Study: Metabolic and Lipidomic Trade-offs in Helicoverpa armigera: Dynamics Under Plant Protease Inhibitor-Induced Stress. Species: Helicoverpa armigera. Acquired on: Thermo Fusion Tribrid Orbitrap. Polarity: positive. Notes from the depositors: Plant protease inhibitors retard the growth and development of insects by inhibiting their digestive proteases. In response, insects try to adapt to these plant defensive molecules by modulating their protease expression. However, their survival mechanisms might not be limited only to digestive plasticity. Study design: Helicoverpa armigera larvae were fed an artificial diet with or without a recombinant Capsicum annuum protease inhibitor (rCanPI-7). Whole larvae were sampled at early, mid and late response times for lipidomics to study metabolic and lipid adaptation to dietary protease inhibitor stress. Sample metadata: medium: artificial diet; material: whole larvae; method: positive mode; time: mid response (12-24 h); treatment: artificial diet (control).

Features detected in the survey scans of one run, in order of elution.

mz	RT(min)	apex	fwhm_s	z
543.322	5.11	3.3e4	16	-
326.303	5.14	4.6e5	15	1
395.433	5.14	1.5e5	16	1
672.522	5.14	1.2e5	139	-
394.326	5.14	1.2e5	18	-
746.558	5.14	1.0e5	146	1
348.285	5.14	9.7e4	13	-
640.475	5.14	9.6e4	27	-
378.332	5.14	5.4e4	18	-
804.548	5.14	4.3e4	24	-
614.337	5.17	2.3e5	11	1
540.444	5.17	1.6e5	103	-
562.323	5.17	7.9e4	13	1
659.509	5.17	6.9e4	134	-
645.430	5.17	5.7e4	22	-
677.454	5.17	3.9e4	20	-
791.588	5.17	3.6e4	123	-
482.321	5.20	7.5e5	16	1
504.303	5.20	1.2e5	15	1
526.285	5.20	7.5e4	15	-
682.325	5.20	6.1e4	11	-
594.272	5.20	4.4e4	11	-
563.262	5.20	4.3e4	11	-
698.433	5.20	3.7e4	15	-
531.271	5.23	4.8e5	20	1
356.350	5.23	4.2e5	15	1
454.386	5.23	2.9e5	20	1
617.341	5.23	2.1e5	9	1
497.421	5.23	4.5e4	58	-
669.355	5.23	4.1e4	9	-
624.443	5.23	3.9e4	9	-
596.412	5.26	5.9e5	14	1
386.360	5.26	1.4e5	16	1
576.328	5.26	1.0e5	22	1
528.495	5.26	3.4e4	71	-
553.253	5.32	1.1e5	29	-
428.313	5.32	8.0e4	13	1
676.451	5.32	7.3e4	24	-
563.345	5.35	8.2e5	14	1
541.364	5.35	2.7e5	13	1
